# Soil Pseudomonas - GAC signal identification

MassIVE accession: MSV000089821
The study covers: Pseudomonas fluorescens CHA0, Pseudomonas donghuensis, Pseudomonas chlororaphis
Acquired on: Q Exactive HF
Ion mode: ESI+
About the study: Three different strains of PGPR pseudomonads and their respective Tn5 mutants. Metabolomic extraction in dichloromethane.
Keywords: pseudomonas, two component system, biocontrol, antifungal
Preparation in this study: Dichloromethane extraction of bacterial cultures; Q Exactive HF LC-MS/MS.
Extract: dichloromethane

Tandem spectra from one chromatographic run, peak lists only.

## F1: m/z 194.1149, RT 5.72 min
194.1150 ... 1000
93.0701 ... 122
81.0704 ... 117
149.0599 ... 108
159.1167 ... 97
177.1273 ... 90
67.0551 ... 63
149.1326 ... 58
135.1172 ... 57
95.0858 ... 45
117.0701 ... 43

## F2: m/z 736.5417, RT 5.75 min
74.0969 ... 1000
57.0705 ... 133
495.2647 ... 104
439.2030 ... 73
551.3300 ... 66
607.3932 ... 42
383.1382 ... 38
327.0755 ... 20

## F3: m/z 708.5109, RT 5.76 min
495.2657 ... 1000
439.2024 ... 625
551.3263 ... 589
383.1401 ... 489
607.3907 ... 391
327.0758 ... 240
57.0704 ... 188
663.4484 ... 79
271.0086 ... 46
212.2577 ... 40
291.2312 ... 39
55.0286 ... 39
225.0465 ... 39
322.9076 ... 36

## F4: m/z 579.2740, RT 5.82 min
579.2744 ... 1000
561.2595 ... 130
303.3318 ... 75
553.2045 ... 42
184.9383 ... 42
251.8824 ... 41
192.0056 ... 40
342.8811 ... 40

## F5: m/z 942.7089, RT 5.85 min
495.2650 ... 1000
439.2032 ... 634
551.3266 ... 506
383.1410 ... 393
607.3903 ... 240
327.0784 ... 203
276.9601 ... 36

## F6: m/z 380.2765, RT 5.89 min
81.0190 ... 1000
94.0267 ... 702
222.1461 ... 285
150.0889 ... 199
136.0728 ... 163
108.0424 ... 159
178.1204 ... 137
164.1042 ... 117
208.1297 ... 68
303.3196 ... 67
250.1773 ... 63
95.0343 ... 60
193.1436 ... 53
238.1408 ... 49

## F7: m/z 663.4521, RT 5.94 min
495.2648 ... 1000
439.2024 ... 663
383.1399 ... 514
327.0774 ... 408
551.3275 ... 359
57.0705 ... 254
607.3906 ... 76
55.0280 ... 39
251.0466 ... 34
495.3254 ... 20

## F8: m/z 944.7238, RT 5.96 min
495.2647 ... 1000
439.2024 ... 639
551.3273 ... 500
383.1399 ... 438
607.3900 ... 263
327.0774 ... 241
663.4524 ... 50

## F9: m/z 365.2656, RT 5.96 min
365.2653 ... 1000
83.0108 ... 149
305.2448 ... 105
309.1946 ... 43
303.3330 ... 43
309.1169 ... 22
259.1659 ... 20
83.9013 ... 20
108.8817 ... 19

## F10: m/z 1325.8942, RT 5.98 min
495.2648 ... 1000
439.2025 ... 645
551.3274 ... 511
383.1399 ... 453
607.3896 ... 291
327.0774 ... 253
663.4525 ... 69
251.0451 ... 21

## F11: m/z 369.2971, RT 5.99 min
369.2971 ... 1000
313.1925 ... 224
257.1296 ... 192
57.0705 ... 85
225.0471 ... 65
245.0810 ... 39
265.1758 ... 35
99.9290 ... 34
53.0301 ... 33

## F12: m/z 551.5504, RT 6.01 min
327.0776 ... 1000
439.2029 ... 862
495.2652 ... 847
383.1403 ... 769
57.0705 ... 467
270.2791 ... 238
251.0480 ... 44
303.3255 ... 42
282.2788 ... 35
97.1011 ... 29
55.0286 ... 27
95.0858 ... 24
408.4131 ... 23
69.0703 ... 22

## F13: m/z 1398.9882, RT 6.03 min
495.2651 ... 1000
551.3286 ... 672
607.3896 ... 629
439.2028 ... 564
663.4521 ... 524
383.1398 ... 299
303.3060 ... 95
327.0789 ... 92
303.3484 ... 74
1309.7125 ... 42
725.7000 ... 39
619.2327 ... 38
317.1917 ... 34
813.1962 ... 34

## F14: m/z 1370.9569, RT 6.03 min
495.2650 ... 1000
439.2025 ... 560
551.3275 ... 560
607.3901 ... 545
663.4525 ... 374
383.1399 ... 292
327.0774 ... 115

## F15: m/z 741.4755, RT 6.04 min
741.4749 ... 1000
309.2785 ... 111
310.2824 ... 109
89.0604 ... 57
225.0473 ... 43
74.0968 ... 39
550.7454 ... 33
265.9053 ... 32
341.2319 ... 30

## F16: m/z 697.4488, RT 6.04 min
697.4484 ... 1000
310.2819 ... 123
309.2781 ... 112
221.1920 ... 55
89.0604 ... 42
69.0704 ... 28
524.0748 ... 21
181.0480 ... 21
91.0829 ... 19

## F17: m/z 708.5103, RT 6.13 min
495.2650 ... 1000
439.2026 ... 706
551.3276 ... 521
383.1400 ... 508
607.3904 ... 309
327.0774 ... 264
57.0705 ... 198
663.4536 ... 73
55.0278 ... 34
251.0466 ... 23

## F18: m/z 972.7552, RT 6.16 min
495.2649 ... 1000
439.2025 ... 636
551.3275 ... 483
383.1400 ... 446
607.3901 ... 251
327.0775 ... 246
663.4531 ... 55

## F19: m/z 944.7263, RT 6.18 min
495.2653 ... 1000
551.3295 ... 616
439.2025 ... 599
383.1394 ... 404
607.3909 ... 307
327.0771 ... 214
225.0561 ... 59
663.4521 ... 49
674.3100 ... 33
160.9676 ... 31

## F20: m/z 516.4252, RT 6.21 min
74.0970 ... 1000
57.0705 ... 224
404.2060 ... 201
348.1428 ... 172
403.2012 ... 111
292.0800 ... 75
121.8992 ... 56
347.1397 ... 53
516.4207 ... 50

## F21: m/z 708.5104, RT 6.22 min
495.2649 ... 1000
439.2024 ... 638
551.3274 ... 571
383.1400 ... 441
607.3898 ... 319
327.0775 ... 240
57.0705 ... 169
663.4524 ... 77
55.0278 ... 35
251.0461 ... 21

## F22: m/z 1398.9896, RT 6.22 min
495.2654 ... 1000
439.2025 ... 543
551.3286 ... 515
607.3898 ... 470
496.2682 ... 466
552.3309 ... 338
608.3946 ... 322
383.1394 ... 320
664.4575 ... 288
440.2062 ... 284
663.4506 ... 280
327.0771 ... 124
221.1567 ... 92
384.1429 ... 86

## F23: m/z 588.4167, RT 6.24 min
74.0969 ... 1000
57.0705 ... 109
403.2029 ... 103
347.1398 ... 62
459.2657 ... 53
291.0775 ... 39
515.3268 ... 24

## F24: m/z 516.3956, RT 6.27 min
74.0969 ... 1000
387.2439 ... 686
443.3055 ... 272
57.0705 ... 197
404.2050 ... 162
331.1816 ... 142
303.3160 ... 131
348.1439 ... 102
292.0817 ... 79
415.2399 ... 70
359.1761 ... 65
403.2057 ... 61
237.1405 ... 58
471.3058 ... 54

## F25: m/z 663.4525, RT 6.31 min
495.2650 ... 1000
439.2027 ... 707
383.1400 ... 531
327.0775 ... 427
551.3277 ... 367
57.0705 ... 251
607.3900 ... 82
251.0464 ... 39
55.0278 ... 35
147.1167 ... 24

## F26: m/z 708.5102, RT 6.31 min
495.2649 ... 1000
551.3276 ... 589
439.2024 ... 577
383.1400 ... 374
607.3898 ... 350
327.0775 ... 204
57.0705 ... 152
663.4538 ... 97
55.0280 ... 33
495.3508 ... 21

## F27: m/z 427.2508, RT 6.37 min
229.0012 ... 1000
214.9855 ... 582
427.2506 ... 513
247.0121 ... 362
213.0061 ... 347
232.9962 ... 288
198.9906 ... 242
265.0737 ... 220
281.0685 ... 213
197.0116 ... 198
297.0632 ... 179
230.9803 ... 99
279.0905 ... 97
295.0838 ... 91

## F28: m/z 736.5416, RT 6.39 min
74.0969 ... 1000
57.0705 ... 138
495.2651 ... 107
439.2025 ... 69
551.3275 ... 54
383.1397 ... 46
607.3909 ... 34
327.0778 ... 26

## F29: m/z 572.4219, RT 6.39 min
74.0969 ... 1000
443.2702 ... 299
387.2076 ... 151
57.0705 ... 114
499.3329 ... 96
331.1451 ... 91

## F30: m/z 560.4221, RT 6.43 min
74.0969 ... 1000
375.2078 ... 319
319.1453 ... 168
431.2699 ... 133
57.0705 ... 122
263.0826 ... 69
487.3324 ... 46
219.0117 ... 32

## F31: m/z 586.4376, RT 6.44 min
74.0969 ... 1000
457.2857 ... 364
401.2232 ... 180
513.3485 ... 132
57.0705 ... 127
345.1607 ... 108
289.0981 ... 28

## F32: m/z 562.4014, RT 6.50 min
74.0969 ... 1000
433.2503 ... 318
489.3123 ... 147
57.0705 ... 128
377.1867 ... 102
303.3347 ... 56
227.0824 ... 27

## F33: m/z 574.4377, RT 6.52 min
74.0969 ... 1000
389.2235 ... 440
333.1607 ... 198
445.2854 ... 186
57.0705 ... 149
277.0984 ... 81
501.3487 ... 73

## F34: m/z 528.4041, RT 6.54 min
74.0969 ... 1000
57.0705 ... 249
353.2098 ... 235
472.3050 ... 226
219.2396 ... 211
368.2323 ... 198
349.2137 ... 148
416.2409 ... 146
367.2246 ... 110
360.1787 ... 83
237.0910 ... 70
415.2417 ... 67
303.3340 ... 58
303.1177 ... 47

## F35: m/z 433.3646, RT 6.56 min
433.3644 ... 1000
83.0105 ... 108
148.8750 ... 34
373.3451 ... 33
90.0862 ... 33

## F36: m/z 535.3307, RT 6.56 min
535.3292 ... 1000
219.0279 ... 362
303.3270 ... 135
294.2897 ... 68
124.8674 ... 67
107.1416 ... 62
67.0224 ... 55

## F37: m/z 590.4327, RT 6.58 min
74.0969 ... 1000
363.1699 ... 162
57.0705 ... 121
307.1092 ... 118
251.0459 ... 93
419.2342 ... 37
475.2938 ... 26
265.0920 ... 20

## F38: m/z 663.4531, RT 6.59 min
495.2645 ... 1000
439.2027 ... 593
383.1396 ... 473
327.0772 ... 368
551.3264 ... 338
57.0705 ... 213
663.4531 ... 109
607.3830 ... 103
303.3073 ... 70
74.0969 ... 67
77.9435 ... 56

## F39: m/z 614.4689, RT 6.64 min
74.0969 ... 1000
485.3172 ... 433
429.2546 ... 271
373.1920 ... 180
541.3799 ... 154
57.0705 ... 136
317.1284 ... 42

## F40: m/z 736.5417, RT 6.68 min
74.0969 ... 1000
57.0705 ... 131
495.2648 ... 111
551.3267 ... 76
439.2028 ... 74
607.3873 ... 36
383.1400 ... 35

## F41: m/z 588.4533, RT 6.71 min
74.0969 ... 1000
459.3017 ... 680
403.2386 ... 481
515.3646 ... 408
57.0706 ... 204
347.1781 ... 159
291.1133 ... 90
520.2613 ... 88
253.1348 ... 63
271.1469 ... 57
309.1955 ... 54
51.0323 ... 43
251.0478 ... 37
560.9918 ... 36

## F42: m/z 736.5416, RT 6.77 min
74.0969 ... 1000
551.3273 ... 370
607.3898 ... 212
495.2649 ... 198
663.4520 ... 172
57.0705 ... 151
439.2025 ... 89
345.1605 ... 58
383.1404 ... 29
289.0986 ... 27

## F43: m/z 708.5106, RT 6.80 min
551.3273 ... 1000
495.2651 ... 545
607.3899 ... 536
663.4526 ... 389
439.2023 ... 255
345.1610 ... 153
57.0705 ... 148
289.0975 ... 77
383.1401 ... 77
401.2227 ... 31
327.0778 ... 29
251.1379 ... 21
55.0282 ... 20

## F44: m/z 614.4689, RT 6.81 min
74.0969 ... 1000
429.2543 ... 821
485.3163 ... 386
373.1919 ... 378
57.0704 ... 184
317.1292 ... 161
541.3778 ... 151
83.0861 ... 27
297.1594 ... 26
343.3037 ... 25
485.2418 ... 23
133.0055 ... 21
487.0555 ... 21
299.8383 ... 20

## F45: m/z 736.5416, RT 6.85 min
74.0969 ... 1000
551.3275 ... 460
607.3899 ... 247
495.2651 ... 219
663.4524 ... 209
57.0705 ... 172
439.2025 ... 91
345.1606 ... 74
289.0982 ... 31
401.2228 ... 23
383.1407 ... 23

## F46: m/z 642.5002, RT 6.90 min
74.0969 ... 1000
513.3495 ... 454
457.2861 ... 320
569.4125 ... 212
401.2228 ... 158
57.0704 ... 146
345.1571 ... 53
576.0032 ... 45
94.0877 ... 37

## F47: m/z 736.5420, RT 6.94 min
74.0969 ... 1000
551.3278 ... 333
607.3905 ... 197
495.2652 ... 186
57.0705 ... 165
663.4523 ... 160
439.2030 ... 82
345.1607 ... 51
383.1397 ... 40

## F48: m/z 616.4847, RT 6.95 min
74.0969 ... 1000
431.2696 ... 551
487.3321 ... 315
375.2086 ... 234
57.0705 ... 164
543.3925 ... 116
319.1447 ... 103
60.0437 ... 25

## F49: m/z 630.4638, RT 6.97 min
74.0969 ... 1000
363.1707 ... 312
57.0706 ... 185
251.0471 ... 170
307.1090 ... 169
419.2355 ... 138
600.7017 ... 71
225.0718 ... 70
523.7571 ... 62
248.2555 ... 60

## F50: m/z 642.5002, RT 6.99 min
74.0969 ... 1000
513.3476 ... 554
457.2864 ... 401
401.2247 ... 236
57.0705 ... 177
569.4087 ... 155
345.1604 ... 62
211.8943 ... 49
225.0634 ... 46
634.8992 ... 42
123.0280 ... 36
579.0605 ... 35
613.2494 ... 34
108.8913 ... 31

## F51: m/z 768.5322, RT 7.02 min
74.0970 ... 1000
363.1721 ... 328
57.0704 ... 303
251.0458 ... 276
307.1104 ... 263
419.2337 ... 121
151.1113 ... 117
193.1584 ... 87
471.1905 ... 80
583.3076 ... 76
639.3733 ... 58
458.6815 ... 55

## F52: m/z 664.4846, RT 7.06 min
74.0970 ... 1000
479.2686 ... 413
57.0705 ... 200
423.2071 ... 151
552.3334 ... 113
225.0432 ... 112
496.2693 ... 91
535.3331 ... 76
608.3852 ... 76
370.2766 ... 72
440.2006 ... 66
367.1430 ... 59
267.2603 ... 55
571.8136 ... 55

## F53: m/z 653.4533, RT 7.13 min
653.4539 ... 1000
635.4432 ... 344
596.3826 ... 320
74.0970 ... 53
303.3315 ... 49
76.0301 ... 40
197.8810 ... 39
95.1245 ... 38

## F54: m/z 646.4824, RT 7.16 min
74.0970 ... 1000
57.0705 ... 400
433.2733 ... 145
377.2114 ... 76
303.3332 ... 70
321.1499 ... 35
56.0119 ... 30
402.9976 ... 28
148.0484 ... 28
598.7095 ... 27

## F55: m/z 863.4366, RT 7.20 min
863.4368 ... 1000
303.3205 ... 134
561.2645 ... 81
233.1820 ... 78
464.5258 ... 66
526.4381 ... 62

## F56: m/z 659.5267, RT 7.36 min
474.3123 ... 1000
74.0969 ... 568
418.2498 ... 540
530.3746 ... 475
362.1873 ... 334
586.4374 ... 227
306.1249 ... 147
57.0705 ... 125
250.0627 ... 32
282.1609 ... 31
226.0982 ... 24

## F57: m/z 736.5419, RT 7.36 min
74.0969 ... 1000
57.0705 ... 119
495.2659 ... 103
551.3268 ... 94
439.2019 ... 91
607.3862 ... 59
383.1422 ... 49
327.0783 ... 26

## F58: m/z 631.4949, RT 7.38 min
474.3121 ... 1000
293.1274 ... 745
418.2498 ... 439
530.3750 ... 415
362.1874 ... 277
586.4413 ... 160
57.0705 ... 105
306.1248 ... 103
237.0644 ... 51
224.9577 ... 42
348.7036 ... 41
223.7987 ... 38
162.1189 ... 35
136.0849 ... 34

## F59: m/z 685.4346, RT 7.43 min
685.4330 ... 1000
74.0967 ... 119
303.3177 ... 75
431.3749 ... 60
317.7976 ... 56
85.9780 ... 55
676.4789 ... 53
194.9291 ... 52
453.2131 ... 49

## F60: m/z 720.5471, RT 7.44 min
535.3330 ... 1000
74.0969 ... 529
591.3951 ... 443
479.2706 ... 427
647.4564 ... 224
423.2078 ... 175
57.0705 ... 135
403.2382 ... 57
367.1441 ... 36
223.7458 ... 27
347.1757 ... 25
84.9913 ... 24
316.3331 ... 22
624.4664 ... 21
